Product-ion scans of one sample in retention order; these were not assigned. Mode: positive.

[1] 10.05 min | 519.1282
m/z=147.0645, intensity=107 | m/z=149.0431, intensity=160 | m/z=167.0547, intensity=495 | m/z=225.0422, intensity=140 | m/z=239.0941, intensity=132 | m/z=281.0474, intensity=160 | m/z=299.0609, intensity=999 | m/z=300.0581, intensity=198 | m/z=301.0599, intensity=144 | m/z=344.9749, intensity=244.

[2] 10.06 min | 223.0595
m/z=96.9374, intensity=270 | m/z=105.0660, intensity=183 | m/z=132.9584, intensity=307 | m/z=155.9760, intensity=254 | m/z=169.0338, intensity=268 | m/z=191.0010, intensity=502 | m/z=207.0351, intensity=524 | m/z=208.0307, intensity=210 | m/z=209.0102, intensity=999 | m/z=213.0029, intensity=149.

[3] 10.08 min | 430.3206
m/z=95.0813, intensity=32 | m/z=103.0511, intensity=43 | m/z=109.0997, intensity=50 | m/z=120.0794, intensity=999 | m/z=121.0835, intensity=109 | m/z=137.0654, intensity=37 | m/z=149.0593, intensity=54 | m/z=149.1314, intensity=35 | m/z=166.0868, intensity=234 | m/z=167.0898, intensity=109.

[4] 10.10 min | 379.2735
m/z=93.0714, intensity=89 | m/z=95.0846, intensity=69 | m/z=109.0659, intensity=67 | m/z=177.0067, intensity=73 | m/z=179.1420, intensity=999 | m/z=180.1440, intensity=186 | m/z=331.2137, intensity=72 | m/z=331.2554, intensity=79 | m/z=354.2343, intensity=65 | m/z=377.3042, intensity=98.

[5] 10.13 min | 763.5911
m/z=149.0947, intensity=77 | m/z=184.0735, intensity=267 | m/z=185.0751, intensity=52 | m/z=201.1639, intensity=99 | m/z=335.2585, intensity=118 | m/z=379.2810, intensity=999 | m/z=380.2858, intensity=209 | m/z=381.2881, intensity=52 | m/z=407.3122, intensity=469 | m/z=408.3132, intensity=63.

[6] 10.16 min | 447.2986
m/z=81.0684, intensity=69 | m/z=136.0387, intensity=84 | m/z=147.1170, intensity=90 | m/z=149.0940, intensity=999 | m/z=150.0956, intensity=70 | m/z=385.2697, intensity=66 | m/z=387.2855, intensity=403 | m/z=388.2836, intensity=94 | m/z=430.3163, intensity=69.

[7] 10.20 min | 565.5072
m/z=95.0834, intensity=193 | m/z=121.0995, intensity=252 | m/z=135.1149, intensity=450 | m/z=139.1095, intensity=185 | m/z=149.1310, intensity=319 | m/z=163.1479, intensity=191 | m/z=177.1608, intensity=171 | m/z=247.2422, intensity=703 | m/z=265.2521, intensity=999 | m/z=266.2559, intensity=219.

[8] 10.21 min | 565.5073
m/z=109.0992, intensity=235 | m/z=121.0995, intensity=238 | m/z=135.1151, intensity=369 | m/z=139.1106, intensity=199 | m/z=149.1312, intensity=291 | m/z=163.1469, intensity=202 | m/z=177.1617, intensity=234 | m/z=247.2418, intensity=773 | m/z=265.2529, intensity=999 | m/z=266.2542, intensity=220.

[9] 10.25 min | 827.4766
m/z=305.9849, intensity=119 | m/z=331.1873, intensity=130 | m/z=447.3076, intensity=999 | m/z=448.3124, intensity=208 | m/z=519.2930, intensity=463 | m/z=520.2893, intensity=146 | m/z=549.2668, intensity=517 | m/z=550.2681, intensity=148 | m/z=551.2747, intensity=147 | m/z=825.4766, intensity=142.

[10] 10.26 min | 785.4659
m/z=184.0726, intensity=999 | m/z=185.0751, intensity=51 | m/z=317.2083, intensity=73 | m/z=405.2979, intensity=141 | m/z=491.2608, intensity=681 | m/z=492.2606, intensity=172 | m/z=493.2760, intensity=78 | m/z=535.2863, intensity=312 | m/z=536.2924, intensity=66 | m/z=783.4633, intensity=162.

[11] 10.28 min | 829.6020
m/z=184.0724, intensity=40 | m/z=387.2882, intensity=22 | m/z=405.2951, intensity=82 | m/z=406.3256, intensity=23 | m/z=447.3075, intensity=999 | m/z=448.3105, intensity=292 | m/z=449.3146, intensity=38 | m/z=551.2811, intensity=26 | m/z=827.4864, intensity=46.

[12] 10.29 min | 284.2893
m/z=91.0540, intensity=429 | m/z=93.0677, intensity=330 | m/z=95.0855, intensity=895 | m/z=97.0643, intensity=369 | m/z=102.0892, intensity=458 | m/z=107.0846, intensity=555 | m/z=111.0805, intensity=451 | m/z=121.0992, intensity=999 | m/z=135.1157, intensity=563 | m/z=149.1296, intensity=516.

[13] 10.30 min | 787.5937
m/z=184.0724, intensity=401 | m/z=317.2109, intensity=26 | m/z=403.2787, intensity=39 | m/z=405.2980, intensity=999 | m/z=406.3013, intensity=258 | m/z=407.3093, intensity=58 | m/z=491.2611, intensity=132 | m/z=535.2916, intensity=64 | m/z=785.1465, intensity=26 | m/z=785.4818, intensity=468.

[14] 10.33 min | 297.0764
m/z=207.0292, intensity=154 | m/z=225.0440, intensity=458 | m/z=226.0436, intensity=167 | m/z=265.0185, intensity=162 | m/z=266.9987, intensity=754 | m/z=267.9984, intensity=237 | m/z=281.0470, intensity=226 | m/z=283.0295, intensity=999 | m/z=284.0291, intensity=197 | m/z=285.0228, intensity=216.

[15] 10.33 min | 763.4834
m/z=121.0984, intensity=104 | m/z=135.1192, intensity=159 | m/z=184.0729, intensity=999 | m/z=185.0767, intensity=140 | m/z=259.2064, intensity=108 | m/z=307.2272, intensity=521 | m/z=308.2256, intensity=139 | m/z=335.2599, intensity=219 | m/z=351.2525, intensity=162 | m/z=405.2942, intensity=125.

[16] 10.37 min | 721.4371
m/z=184.0726, intensity=615 | m/z=197.0496, intensity=327 | m/z=211.0601, intensity=540 | m/z=337.1923, intensity=410 | m/z=339.1405, intensity=372 | m/z=341.1646, intensity=375 | m/z=379.2131, intensity=431 | m/z=405.2960, intensity=999 | m/z=465.2094, intensity=340 | m/z=497.3031, intensity=665.

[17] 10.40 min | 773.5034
m/z=147.1159, intensity=182 | m/z=241.1938, intensity=282 | m/z=259.2051, intensity=592 | m/z=260.2075, intensity=186 | m/z=261.2189, intensity=169 | m/z=333.2405, intensity=557 | m/z=335.2567, intensity=886 | m/z=336.2609, intensity=210 | m/z=611.4659, intensity=999 | m/z=612.4747, intensity=440.

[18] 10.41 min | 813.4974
m/z=184.0724, intensity=514 | m/z=259.2047, intensity=68 | m/z=317.2180, intensity=71 | m/z=335.2565, intensity=56 | m/z=405.2959, intensity=136 | m/z=519.2913, intensity=999 | m/z=520.2931, intensity=316 | m/z=521.2979, intensity=134 | m/z=535.2878, intensity=497 | m/z=536.2903, intensity=110.

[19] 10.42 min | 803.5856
m/z=184.0735, intensity=179 | m/z=266.9944, intensity=42 | m/z=285.2430, intensity=45 | m/z=405.2942, intensity=804 | m/z=406.3016, intensity=242 | m/z=419.2771, intensity=156 | m/z=420.2838, intensity=51 | m/z=421.2925, intensity=999 | m/z=422.2997, intensity=208 | m/z=486.2722, intensity=31.

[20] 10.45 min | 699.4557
m/z=147.1160, intensity=145 | m/z=171.1199, intensity=186 | m/z=184.0726, intensity=999 | m/z=189.1251, intensity=129 | m/z=207.1367, intensity=320 | m/z=281.1748, intensity=681 | m/z=313.2736, intensity=927 | m/z=519.3991, intensity=638 | m/z=520.4034, intensity=248 | m/z=622.0266, intensity=124.

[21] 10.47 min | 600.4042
m/z=145.0990, intensity=168 | m/z=163.1113, intensity=152 | m/z=165.0904, intensity=494 | m/z=203.1435, intensity=251 | m/z=221.1533, intensity=999 | m/z=222.1544, intensity=171 | m/z=287.2003, intensity=148 | m/z=340.2383, intensity=234 | m/z=352.2375, intensity=137 | m/z=440.2931, intensity=195.

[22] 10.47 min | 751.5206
m/z=121.1006, intensity=164 | m/z=161.1325, intensity=391 | m/z=175.1476, intensity=300 | m/z=231.2061, intensity=145 | m/z=239.2327, intensity=144 | m/z=241.1936, intensity=424 | m/z=259.2067, intensity=852 | m/z=260.2113, intensity=143 | m/z=313.2732, intensity=999 | m/z=333.2429, intensity=491.

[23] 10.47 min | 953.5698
m/z=295.1403, intensity=59 | m/z=313.2765, intensity=61 | m/z=405.2970, intensity=59 | m/z=503.0946, intensity=45 | m/z=659.3425, intensity=47 | m/z=697.3493, intensity=79 | m/z=698.3340, intensity=58 | m/z=813.5197, intensity=176 | m/z=814.5021, intensity=82 | m/z=953.5779, intensity=999.

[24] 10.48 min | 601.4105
m/z=165.0903, intensity=480 | m/z=181.1206, intensity=137 | m/z=203.1423, intensity=287 | m/z=221.1529, intensity=999 | m/z=222.1569, intensity=156 | m/z=247.1678, intensity=129 | m/z=287.1982, intensity=120 | m/z=340.2384, intensity=245 | m/z=352.2398, intensity=117 | m/z=440.2911, intensity=159.

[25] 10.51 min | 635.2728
m/z=473.2101, intensity=90 | m/z=475.2189, intensity=81 | m/z=547.2714, intensity=143 | m/z=548.2652, intensity=82 | m/z=575.2650, intensity=999 | m/z=576.2693, intensity=415 | m/z=577.2731, intensity=134 | m/z=579.2640, intensity=73 | m/z=607.2864, intensity=243 | m/z=608.2876, intensity=82.

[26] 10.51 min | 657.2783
m/z=511.2662, intensity=453 | m/z=521.2461, intensity=336 | m/z=537.2480, intensity=999 | m/z=538.2553, intensity=549 | m/z=581.2722, intensity=507 | m/z=597.2727, intensity=847 | m/z=598.2722, intensity=549 | m/z=613.3019, intensity=835 | m/z=614.3065, intensity=376 | m/z=625.2665, intensity=540.

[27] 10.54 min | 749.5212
m/z=123.1142, intensity=175 | m/z=135.1152, intensity=184 | m/z=147.1128, intensity=178 | m/z=161.1293, intensity=245 | m/z=175.1486, intensity=169 | m/z=185.1315, intensity=163 | m/z=241.1949, intensity=281 | m/z=259.2055, intensity=960 | m/z=313.2733, intensity=999 | m/z=333.2402, intensity=440.

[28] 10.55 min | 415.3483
m/z=123.0785, intensity=47 | m/z=151.0743, intensity=999 | m/z=152.0771, intensity=86 | m/z=161.1339, intensity=45 | m/z=176.0833, intensity=40 | m/z=177.0901, intensity=107 | m/z=191.1064, intensity=311 | m/z=192.1094, intensity=34 | m/z=205.1207, intensity=88 | m/z=273.2200, intensity=56.

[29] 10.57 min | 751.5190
m/z=147.1148, intensity=177 | m/z=161.1308, intensity=180 | m/z=185.1313, intensity=148 | m/z=241.1942, intensity=244 | m/z=259.2052, intensity=981 | m/z=260.2072, intensity=222 | m/z=313.2731, intensity=999 | m/z=314.2789, intensity=298 | m/z=333.2435, intensity=477 | m/z=357.2789, intensity=160.

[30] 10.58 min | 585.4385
m/z=105.0678, intensity=690 | m/z=109.0992, intensity=689 | m/z=121.0989, intensity=878 | m/z=133.0986, intensity=878 | m/z=135.1154, intensity=762 | m/z=145.0991, intensity=999 | m/z=159.1156, intensity=746 | m/z=171.1149, intensity=686 | m/z=307.2249, intensity=701 | m/z=335.2563, intensity=828.

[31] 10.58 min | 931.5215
m/z=307.2240, intensity=117 | m/z=335.2523, intensity=94 | m/z=336.2660, intensity=65 | m/z=405.1308, intensity=70 | m/z=653.3185, intensity=999 | m/z=654.3189, intensity=336 | m/z=681.3438, intensity=503 | m/z=682.3513, intensity=111 | m/z=769.4792, intensity=144 | m/z=770.4906, intensity=98.

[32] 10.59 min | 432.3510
m/z=123.0788, intensity=61 | m/z=150.0656, intensity=306 | m/z=151.0747, intensity=999 | m/z=152.0808, intensity=197 | m/z=191.1068, intensity=333 | m/z=192.1129, intensity=46 | m/z=205.1216, intensity=52 | m/z=414.3486, intensity=548 | m/z=415.3510, intensity=176 | m/z=416.3517, intensity=58.

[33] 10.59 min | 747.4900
m/z=133.1001, intensity=191 | m/z=135.1161, intensity=216 | m/z=149.1313, intensity=187 | m/z=159.1149, intensity=225 | m/z=215.1790, intensity=242 | m/z=261.2225, intensity=226 | m/z=307.2255, intensity=999 | m/z=335.2551, intensity=600 | m/z=336.2631, intensity=179 | m/z=357.2780, intensity=629.

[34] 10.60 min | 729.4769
m/z=93.0678, intensity=88 | m/z=109.1020, intensity=89 | m/z=135.1139, intensity=154 | m/z=159.1178, intensity=91 | m/z=171.1121, intensity=82 | m/z=184.0733, intensity=999 | m/z=237.1064, intensity=82 | m/z=261.2191, intensity=164 | m/z=357.2825, intensity=175 | m/z=685.4678, intensity=92.

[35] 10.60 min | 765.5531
m/z=215.1795, intensity=71 | m/z=309.2568, intensity=117 | m/z=337.2539, intensity=124 | m/z=355.2607, intensity=457 | m/z=356.2625, intensity=132 | m/z=357.2794, intensity=999 | m/z=358.2829, intensity=192 | m/z=373.2692, intensity=121 | m/z=729.5580, intensity=108 | m/z=730.5481, intensity=73.

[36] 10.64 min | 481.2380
m/z=109.0276, intensity=367 | m/z=177.0193, intensity=345 | m/z=199.0260, intensity=291 | m/z=203.0164, intensity=332 | m/z=209.0336, intensity=278 | m/z=227.0469, intensity=278 | m/z=275.0794, intensity=345 | m/z=308.2357, intensity=275 | m/z=332.1491, intensity=294 | m/z=425.1849, intensity=999.

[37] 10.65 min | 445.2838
m/z=95.0864, intensity=276 | m/z=119.0856, intensity=273 | m/z=123.1146, intensity=269 | m/z=131.0843, intensity=546 | m/z=133.0998, intensity=444 | m/z=159.1215, intensity=398 | m/z=165.0942, intensity=585 | m/z=303.2778, intensity=371 | m/z=385.2737, intensity=999 | m/z=386.2682, intensity=611.

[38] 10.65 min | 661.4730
m/z=172.0798, intensity=38 | m/z=217.0702, intensity=35 | m/z=345.2725, intensity=35 | m/z=439.1970, intensity=43 | m/z=495.2685, intensity=95 | m/z=535.3920, intensity=43 | m/z=551.3284, intensity=64 | m/z=607.3930, intensity=35 | m/z=659.4681, intensity=33 | m/z=661.4805, intensity=999.

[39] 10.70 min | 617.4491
m/z=125.0581, intensity=203 | m/z=125.0965, intensity=195 | m/z=157.0984, intensity=212 | m/z=163.1121, intensity=297 | m/z=181.1245, intensity=504 | m/z=221.1550, intensity=191 | m/z=475.9921, intensity=236 | m/z=477.9905, intensity=449 | m/z=540.0091, intensity=999 | m/z=558.0118, intensity=353.

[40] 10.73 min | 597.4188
m/z=121.0993, intensity=113 | m/z=157.1030, intensity=158 | m/z=159.1164, intensity=266 | m/z=163.1086, intensity=407 | m/z=165.0910, intensity=196 | m/z=181.1213, intensity=999 | m/z=183.1149, intensity=130 | m/z=203.1387, intensity=172 | m/z=221.1504, intensity=240 | m/z=234.1603, intensity=116.

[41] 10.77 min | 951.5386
m/z=262.0566, intensity=202 | m/z=363.1867, intensity=212 | m/z=659.3540, intensity=291 | m/z=695.3306, intensity=816 | m/z=696.3300, intensity=238 | m/z=811.4974, intensity=999.

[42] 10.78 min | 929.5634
m/z=133.1002, intensity=156 | m/z=219.1730, intensity=421 | m/z=275.1975, intensity=783 | m/z=276.2068, intensity=130 | m/z=313.2752, intensity=857 | m/z=314.2767, intensity=115 | m/z=349.2383, intensity=383 | m/z=350.2391, intensity=106 | m/z=587.4671, intensity=999 | m/z=588.4714, intensity=243.

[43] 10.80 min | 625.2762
m/z=393.9690, intensity=30 | m/z=455.9869, intensity=30 | m/z=475.9937, intensity=35 | m/z=477.9890, intensity=58 | m/z=540.0065, intensity=132 | m/z=541.0091, intensity=35 | m/z=545.2551, intensity=44 | m/z=558.0179, intensity=50 | m/z=622.0289, intensity=999 | m/z=623.0326, intensity=319.

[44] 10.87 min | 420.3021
m/z=108.0393, intensity=138 | m/z=110.0557, intensity=80 | m/z=136.0377, intensity=999 | m/z=138.0543, intensity=53 | m/z=154.0493, intensity=128 | m/z=164.0358, intensity=49 | m/z=234.1118, intensity=72 | m/z=248.1301, intensity=47 | m/z=376.3130, intensity=49 | m/z=402.3026, intensity=156.

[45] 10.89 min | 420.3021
m/z=108.0428, intensity=144 | m/z=109.0984, intensity=45 | m/z=110.0584, intensity=102 | m/z=136.0381, intensity=999 | m/z=137.0409, intensity=96 | m/z=138.0522, intensity=55 | m/z=154.0493, intensity=119 | m/z=234.1125, intensity=34 | m/z=376.3178, intensity=54 | m/z=402.3010, intensity=149.

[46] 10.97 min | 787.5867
m/z=184.0725, intensity=999 | m/z=185.0760, intensity=56 | m/z=275.2043, intensity=26 | m/z=313.2704, intensity=60 | m/z=335.2591, intensity=27 | m/z=405.2988, intensity=509 | m/z=406.3020, intensity=109 | m/z=415.2722, intensity=23 | m/z=524.5004, intensity=26 | m/z=525.5064, intensity=32.

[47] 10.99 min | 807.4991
m/z=180.1006, intensity=61 | m/z=184.0725, intensity=999 | m/z=302.1614, intensity=39 | m/z=405.2949, intensity=144 | m/z=423.3055, intensity=159 | m/z=424.3164, intensity=41 | m/z=497.3080, intensity=86 | m/z=498.3164, intensity=43 | m/z=551.2790, intensity=60 | m/z=805.5062, intensity=60.

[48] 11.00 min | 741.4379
m/z=184.0736, intensity=119 | m/z=185.0392, intensity=86 | m/z=277.1794, intensity=96 | m/z=306.2755, intensity=175 | m/z=313.2695, intensity=95 | m/z=337.2787, intensity=83 | m/z=491.2605, intensity=999 | m/z=492.2621, intensity=255 | m/z=629.4365, intensity=558 | m/z=630.4398, intensity=181.

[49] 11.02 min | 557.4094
m/z=133.1005, intensity=529 | m/z=135.1148, intensity=630 | m/z=147.1172, intensity=556 | m/z=149.1341, intensity=530 | m/z=159.1178, intensity=455 | m/z=161.1313, intensity=488 | m/z=185.1294, intensity=480 | m/z=187.1469, intensity=468 | m/z=307.2248, intensity=999 | m/z=309.2415, intensity=484.

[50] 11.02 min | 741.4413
m/z=243.0779, intensity=48 | m/z=277.1770, intensity=56 | m/z=306.2783, intensity=56 | m/z=307.2246, intensity=70 | m/z=337.2718, intensity=70 | m/z=491.2617, intensity=999 | m/z=492.2660, intensity=317 | m/z=493.2716, intensity=60 | m/z=629.4351, intensity=203 | m/z=630.4405, intensity=92.

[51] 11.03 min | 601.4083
m/z=145.1013, intensity=193 | m/z=165.0893, intensity=633 | m/z=181.1203, intensity=144 | m/z=203.1429, intensity=233 | m/z=207.1385, intensity=149 | m/z=221.1534, intensity=999 | m/z=222.1567, intensity=184 | m/z=247.1676, intensity=144 | m/z=287.1995, intensity=183 | m/z=340.2381, intensity=165.

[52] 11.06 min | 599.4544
m/z=145.0996, intensity=246 | m/z=157.1001, intensity=230 | m/z=159.1170, intensity=212 | m/z=160.0876, intensity=244 | m/z=165.0906, intensity=639 | m/z=181.1215, intensity=302 | m/z=203.1402, intensity=324 | m/z=221.1514, intensity=999 | m/z=287.2035, intensity=204 | m/z=440.2912, intensity=262.

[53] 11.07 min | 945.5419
m/z=212.0910, intensity=389 | m/z=585.4113, intensity=356 | m/z=667.3240, intensity=514 | m/z=681.3372, intensity=999 | m/z=682.3416, intensity=290 | m/z=697.4405, intensity=297 | m/z=783.5025, intensity=349 | m/z=784.4973, intensity=364.

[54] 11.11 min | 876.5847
m/z=245.2283, intensity=64 | m/z=250.2535, intensity=89 | m/z=262.2526, intensity=999 | m/z=263.2529, intensity=160 | m/z=280.2625, intensity=82 | m/z=504.4736, intensity=62 | m/z=516.4717, intensity=254 | m/z=517.4810, intensity=160 | m/z=518.4894, intensity=67 | m/z=534.4864, intensity=190.

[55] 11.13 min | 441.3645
m/z=95.0815, intensity=100 | m/z=107.0809, intensity=91 | m/z=135.1192, intensity=108 | m/z=235.1715, intensity=95 | m/z=237.1046, intensity=144 | m/z=285.2161, intensity=103 | m/z=287.2397, intensity=122 | m/z=288.2370, intensity=82 | m/z=303.2343, intensity=127 | m/z=441.3702, intensity=999.

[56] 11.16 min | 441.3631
m/z=95.0845, intensity=357 | m/z=121.1006, intensity=392 | m/z=133.0993, intensity=369 | m/z=135.1161, intensity=676 | m/z=149.0963, intensity=573 | m/z=189.1622, intensity=353 | m/z=215.1757, intensity=438 | m/z=233.1888, intensity=562 | m/z=235.1737, intensity=340 | m/z=287.2371, intensity=999.

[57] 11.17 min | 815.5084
m/z=109.0989, intensity=91 | m/z=184.0473, intensity=98 | m/z=184.0715, intensity=999 | m/z=185.0726, intensity=202 | m/z=209.0812, intensity=81 | m/z=259.2141, intensity=96 | m/z=519.2907, intensity=101 | m/z=521.3135, intensity=184 | m/z=812.5026, intensity=137 | m/z=813.5282, intensity=99.

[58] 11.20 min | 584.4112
m/z=119.0831, intensity=658 | m/z=133.1004, intensity=387 | m/z=145.0995, intensity=999 | m/z=157.1000, intensity=809 | m/z=165.0884, intensity=527 | m/z=171.1162, intensity=482 | m/z=203.1447, intensity=409 | m/z=221.1537, intensity=839 | m/z=352.2396, intensity=526 | m/z=504.3568, intensity=579.

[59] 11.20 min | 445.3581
m/z=164.0831, intensity=123 | m/z=165.0907, intensity=999 | m/z=177.0913, intensity=121 | m/z=191.1035, intensity=94 | m/z=203.1074, intensity=172 | m/z=204.1113, intensity=113 | m/z=205.1221, intensity=380 | m/z=219.1365, intensity=105 | m/z=428.3636, intensity=200 | m/z=429.3641, intensity=101.

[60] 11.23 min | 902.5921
m/z=321.2580, intensity=31 | m/z=339.2678, intensity=139 | m/z=357.2768, intensity=88 | m/z=492.3103, intensity=999 | m/z=493.3138, intensity=321 | m/z=494.3160, intensity=71 | m/z=510.3215, intensity=42 | m/z=848.5862, intensity=33 | m/z=866.5891, intensity=41 | m/z=884.6073, intensity=30.

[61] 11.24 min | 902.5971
m/z=321.2570, intensity=40 | m/z=339.2670, intensity=142 | m/z=340.2733, intensity=38 | m/z=357.2792, intensity=85 | m/z=492.3108, intensity=999 | m/z=493.3130, intensity=324 | m/z=494.3157, intensity=54 | m/z=510.3214, intensity=34 | m/z=848.5833, intensity=41 | m/z=866.5942, intensity=32.

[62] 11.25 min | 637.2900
m/z=503.2388, intensity=52 | m/z=549.2863, intensity=97 | m/z=559.2693, intensity=999 | m/z=560.2766, intensity=279 | m/z=561.2786, intensity=94 | m/z=587.2626, intensity=275 | m/z=588.2726, intensity=105 | m/z=619.2917, intensity=497 | m/z=620.2967, intensity=264 | m/z=621.2943, intensity=67.

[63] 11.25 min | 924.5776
m/z=93.0690, intensity=231 | m/z=305.1203, intensity=263 | m/z=532.2964, intensity=665 | m/z=533.3030, intensity=260 | m/z=922.0137, intensity=999 | m/z=922.9943, intensity=283.

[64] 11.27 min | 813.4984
m/z=97.0264, intensity=96 | m/z=121.1002, intensity=73 | m/z=184.0740, intensity=999 | m/z=261.2175, intensity=72 | m/z=519.2896, intensity=588 | m/z=520.2879, intensity=107 | m/z=520.3212, intensity=123 | m/z=521.3142, intensity=76 | m/z=535.2897, intensity=475 | m/z=536.2953, intensity=137.

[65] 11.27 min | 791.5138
m/z=135.1153, intensity=129 | m/z=179.1428, intensity=159 | m/z=184.0711, intensity=292 | m/z=259.2045, intensity=169 | m/z=277.2176, intensity=351 | m/z=333.2390, intensity=157 | m/z=335.2581, intensity=999 | m/z=336.2608, intensity=233 | m/z=351.2527, intensity=293 | m/z=611.4656, intensity=205.

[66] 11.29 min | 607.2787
m/z=459.2169, intensity=53 | m/z=460.2249, intensity=111 | m/z=461.2345, intensity=126 | m/z=505.2225, intensity=55 | m/z=519.2404, intensity=59 | m/z=547.2689, intensity=999 | m/z=548.2725, intensity=390 | m/z=549.2787, intensity=87 | m/z=575.2665, intensity=71 | m/z=579.2928, intensity=51.

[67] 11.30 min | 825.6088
m/z=357.2805, intensity=42 | m/z=358.2838, intensity=21 | m/z=379.3032, intensity=20 | m/z=397.3090, intensity=438 | m/z=398.3119, intensity=129 | m/z=423.3081, intensity=999 | m/z=424.3118, intensity=257 | m/z=425.3161, intensity=33.

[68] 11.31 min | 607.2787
m/z=459.2175, intensity=56 | m/z=460.2249, intensity=109 | m/z=461.2330, intensity=116 | m/z=505.2242, intensity=53 | m/z=547.2697, intensity=999 | m/z=548.2740, intensity=366 | m/z=549.2773, intensity=71 | m/z=575.2649, intensity=59 | m/z=578.2506, intensity=41 | m/z=579.2965, intensity=52.

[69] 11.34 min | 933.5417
m/z=179.1426, intensity=29 | m/z=277.2154, intensity=83 | m/z=313.2752, intensity=66 | m/z=351.2519, intensity=71 | m/z=589.4832, intensity=53 | m/z=590.5005, intensity=33 | m/z=629.2748, intensity=37 | m/z=655.3333, intensity=82 | m/z=681.3456, intensity=80 | m/z=933.5552, intensity=999.

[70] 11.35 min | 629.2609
m/z=99.0797, intensity=502 | m/z=134.9801, intensity=429 | m/z=135.0801, intensity=414 | m/z=161.1313, intensity=674 | m/z=195.0969, intensity=494 | m/z=227.1322, intensity=353 | m/z=305.2055, intensity=329 | m/z=335.2537, intensity=405 | m/z=495.4113, intensity=365 | m/z=517.3832, intensity=999.

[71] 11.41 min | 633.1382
m/z=223.0659, intensity=284 | m/z=224.0659, intensity=290 | m/z=225.0438, intensity=497 | m/z=227.0416, intensity=320 | m/z=285.0106, intensity=388 | m/z=299.0632, intensity=331 | m/z=301.0591, intensity=349 | m/z=355.0685, intensity=387 | m/z=356.0692, intensity=459 | m/z=357.0675, intensity=999.

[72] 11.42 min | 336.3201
m/z=93.0705, intensity=94 | m/z=98.0609, intensity=140 | m/z=109.1006, intensity=55 | m/z=112.0725, intensity=115 | m/z=140.1063, intensity=89 | m/z=168.1381, intensity=92 | m/z=196.1676, intensity=96 | m/z=225.0404, intensity=103 | m/z=280.2580, intensity=101 | m/z=336.3219, intensity=999.

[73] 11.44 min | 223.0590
m/z=169.0336, intensity=127 | m/z=191.0001, intensity=661 | m/z=192.0036, intensity=117 | m/z=196.9762, intensity=92 | m/z=207.0318, intensity=779 | m/z=208.0339, intensity=175 | m/z=209.0105, intensity=999 | m/z=210.0108, intensity=185 | m/z=211.0093, intensity=86 | m/z=214.9853, intensity=159.

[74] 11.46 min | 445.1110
m/z=149.0442, intensity=382 | m/z=165.0909, intensity=999 | m/z=167.0549, intensity=552 | m/z=168.0566, intensity=150 | m/z=225.0430, intensity=570 | m/z=341.0151, intensity=202 | m/z=343.0017, intensity=321 | m/z=359.0298, intensity=640 | m/z=360.0274, intensity=154 | m/z=361.0261, intensity=171.

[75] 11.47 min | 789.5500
m/z=184.0722, intensity=999 | m/z=185.0768, intensity=109 | m/z=186.0784, intensity=57 | m/z=219.1738, intensity=89 | m/z=275.1990, intensity=113 | m/z=337.2690, intensity=147 | m/z=358.2763, intensity=58 | m/z=397.2743, intensity=154 | m/z=415.2819, intensity=233 | m/z=611.4637, intensity=118.

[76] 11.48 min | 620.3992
m/z=331.9533, intensity=108 | m/z=393.9702, intensity=225 | m/z=413.9756, intensity=154 | m/z=415.9714, intensity=145 | m/z=455.9862, intensity=198 | m/z=475.9917, intensity=220 | m/z=477.9882, intensity=438 | m/z=540.0059, intensity=999 | m/z=541.0082, intensity=113 | m/z=558.0156, intensity=354.

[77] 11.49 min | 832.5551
m/z=184.0727, intensity=299 | m/z=262.2534, intensity=221 | m/z=280.2640, intensity=181 | m/z=313.2734, intensity=999 | m/z=314.2757, intensity=404 | m/z=360.2306, intensity=163 | m/z=422.3297, intensity=320 | m/z=654.4824, intensity=169 | m/z=672.4882, intensity=377 | m/z=673.4927, intensity=171.

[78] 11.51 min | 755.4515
m/z=124.9997, intensity=35 | m/z=184.0723, intensity=999 | m/z=185.0755, intensity=58 | m/z=342.2819, intensity=20 | m/z=491.2660, intensity=83 | m/z=505.2812, intensity=34 | m/z=629.4327, intensity=46.

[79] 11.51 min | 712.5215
m/z=134.1061, intensity=96 | m/z=148.1132, intensity=100 | m/z=231.2068, intensity=136 | m/z=243.2173, intensity=118 | m/z=248.2339, intensity=176 | m/z=249.2417, intensity=97 | m/z=260.2378, intensity=999 | m/z=261.2378, intensity=442 | m/z=278.2405, intensity=153 | m/z=532.4574, intensity=105.

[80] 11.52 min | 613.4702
m/z=109.0996, intensity=226 | m/z=121.0985, intensity=208 | m/z=135.1170, intensity=219 | m/z=223.0618, intensity=232 | m/z=259.2052, intensity=294 | m/z=261.2214, intensity=446 | m/z=285.0105, intensity=288 | m/z=335.2546, intensity=494 | m/z=355.0654, intensity=307 | m/z=613.4773, intensity=999.

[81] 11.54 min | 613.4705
m/z=109.0997, intensity=380 | m/z=133.0992, intensity=411 | m/z=135.1149, intensity=495 | m/z=147.1156, intensity=513 | m/z=149.1308, intensity=366 | m/z=173.1313, intensity=394 | m/z=259.2039, intensity=490 | m/z=261.2207, intensity=791 | m/z=335.2581, intensity=999 | m/z=595.4719, intensity=383.

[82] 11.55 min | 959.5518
m/z=335.2588, intensity=73 | m/z=336.2603, intensity=57 | m/z=347.0927, intensity=51 | m/z=365.1051, intensity=48 | m/z=519.2928, intensity=83 | m/z=681.3450, intensity=999 | m/z=682.3514, intensity=435 | m/z=683.3522, intensity=77 | m/z=797.5134, intensity=108 | m/z=798.5266, intensity=68.

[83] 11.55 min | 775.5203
m/z=131.0835, intensity=88 | m/z=135.1156, intensity=100 | m/z=147.1153, intensity=88 | m/z=173.1303, intensity=91 | m/z=243.2128, intensity=92 | m/z=259.2036, intensity=91 | m/z=261.2220, intensity=301 | m/z=335.2570, intensity=999 | m/z=336.2616, intensity=287 | m/z=613.4822, intensity=155.

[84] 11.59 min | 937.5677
m/z=163.0581, intensity=83 | m/z=259.2021, intensity=61 | m/z=261.2177, intensity=175 | m/z=333.2422, intensity=81 | m/z=335.2576, intensity=999 | m/z=336.2643, intensity=207 | m/z=337.2754, intensity=138 | m/z=595.4672, intensity=71 | m/z=613.4795, intensity=130 | m/z=757.5203, intensity=71.

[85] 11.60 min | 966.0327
m/z=335.1478, intensity=365 | m/z=335.2607, intensity=999 | m/z=336.2607, intensity=361 | m/z=497.3136, intensity=257 | m/z=498.3140, intensity=229 | m/z=831.4604, intensity=287 | m/z=832.4516, intensity=264 | m/z=833.4489, intensity=240 | m/z=962.5807, intensity=733 | m/z=963.5886, intensity=315.

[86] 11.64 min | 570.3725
m/z=182.0481, intensity=999 | m/z=183.0534, intensity=107 | m/z=194.0479, intensity=231 | m/z=196.0649, intensity=426 | m/z=250.1125, intensity=338 | m/z=284.2995, intensity=135 | m/z=311.2907, intensity=96 | m/z=502.3212, intensity=212 | m/z=514.3202, intensity=193 | m/z=570.3792, intensity=191.

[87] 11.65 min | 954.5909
m/z=95.0847, intensity=82 | m/z=109.1005, intensity=92 | m/z=259.2017, intensity=131 | m/z=261.2224, intensity=183 | m/z=335.2585, intensity=999 | m/z=336.2600, intensity=157 | m/z=337.2724, intensity=98 | m/z=595.4632, intensity=126 | m/z=613.4883, intensity=163 | m/z=681.3440, intensity=131.

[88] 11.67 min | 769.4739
m/z=101.0217, intensity=19 | m/z=122.1060, intensity=22 | m/z=173.1275, intensity=18 | m/z=184.0719, intensity=158 | m/z=195.1001, intensity=20 | m/z=313.2767, intensity=23 | m/z=489.2442, intensity=46 | m/z=767.4007, intensity=29 | m/z=767.4720, intensity=162 | m/z=769.4846, intensity=999.

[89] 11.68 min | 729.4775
m/z=95.0859, intensity=86 | m/z=121.0943, intensity=72 | m/z=135.1149, intensity=81 | m/z=184.0720, intensity=999 | m/z=185.0759, intensity=111 | m/z=281.1712, intensity=71 | m/z=307.2271, intensity=115 | m/z=341.2951, intensity=78 | m/z=685.4304, intensity=71 | m/z=686.4501, intensity=75.

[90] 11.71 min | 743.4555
m/z=95.0858, intensity=220 | m/z=121.1016, intensity=187 | m/z=184.0717, intensity=365 | m/z=185.0430, intensity=236 | m/z=306.2780, intensity=215 | m/z=307.2250, intensity=454 | m/z=308.2878, intensity=289 | m/z=333.2369, intensity=323 | m/z=491.2636, intensity=999 | m/z=493.2760, intensity=642.

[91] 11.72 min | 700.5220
m/z=95.0871, intensity=58 | m/z=184.0726, intensity=758 | m/z=236.2374, intensity=71 | m/z=248.2368, intensity=999 | m/z=249.2371, intensity=116 | m/z=262.2516, intensity=430 | m/z=266.2487, intensity=126 | m/z=272.2603, intensity=82 | m/z=502.4632, intensity=176 | m/z=520.4711, intensity=80.

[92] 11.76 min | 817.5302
m/z=95.0838, intensity=191 | m/z=184.0743, intensity=999 | m/z=200.1135, intensity=191 | m/z=275.1937, intensity=211 | m/z=294.1783, intensity=201 | m/z=378.1507, intensity=203 | m/z=521.2988, intensity=483 | m/z=537.3107, intensity=439 | m/z=814.5287, intensity=248.

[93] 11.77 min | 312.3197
m/z=88.0739, intensity=353 | m/z=102.0899, intensity=999 | m/z=116.1062, intensity=345 | m/z=130.1219, intensity=180 | m/z=172.1660, intensity=206 | m/z=186.1919, intensity=250 | m/z=200.1972, intensity=220 | m/z=214.2146, intensity=191 | m/z=218.8696, intensity=236 | m/z=256.2614, intensity=197.

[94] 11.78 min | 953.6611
m/z=195.1003, intensity=999.

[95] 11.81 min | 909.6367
m/z=261.2112, intensity=23 | m/z=305.9509, intensity=25 | m/z=909.6497, intensity=999.

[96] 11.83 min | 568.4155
m/z=133.0997, intensity=506 | m/z=145.0999, intensity=999 | m/z=157.1003, intensity=445 | m/z=159.1155, intensity=452 | m/z=171.1150, intensity=518 | m/z=173.1320, intensity=570 | m/z=185.1310, intensity=515 | m/z=197.1321, intensity=642 | m/z=209.1320, intensity=492 | m/z=211.1473, intensity=485.

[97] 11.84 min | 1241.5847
m/z=620.3080, intensity=33 | m/z=621.3066, intensity=999 | m/z=622.1971, intensity=22 | m/z=622.3090, intensity=372 | m/z=623.3168, intensity=103 | m/z=643.2837, intensity=28.

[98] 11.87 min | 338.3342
m/z=95.0842, intensity=747 | m/z=97.0628, intensity=387 | m/z=97.0991, intensity=410 | m/z=107.0843, intensity=725 | m/z=109.0999, intensity=568 | m/z=111.0786, intensity=606 | m/z=114.0895, intensity=444 | m/z=121.1001, intensity=999 | m/z=135.1152, intensity=873 | m/z=149.1301, intensity=436.

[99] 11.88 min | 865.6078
m/z=863.1523, intensity=999.

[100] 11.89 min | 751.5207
m/z=147.1156, intensity=176 | m/z=161.1327, intensity=102 | m/z=241.1958, intensity=259 | m/z=259.2060, intensity=550 | m/z=260.2062, intensity=111 | m/z=313.2742, intensity=999 | m/z=314.2729, intensity=110 | m/z=333.2439, intensity=331 | m/z=342.2816, intensity=115 | m/z=589.4794, intensity=109.

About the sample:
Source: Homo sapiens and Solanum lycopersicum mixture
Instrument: maXis
Sample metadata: material: mixture of human serum (NIST SRM 1950), human fecal extracts and tomato seedling extract; extract: 70/30 methanol/water, SPE Oasis HLB; serum percent: 0
Project: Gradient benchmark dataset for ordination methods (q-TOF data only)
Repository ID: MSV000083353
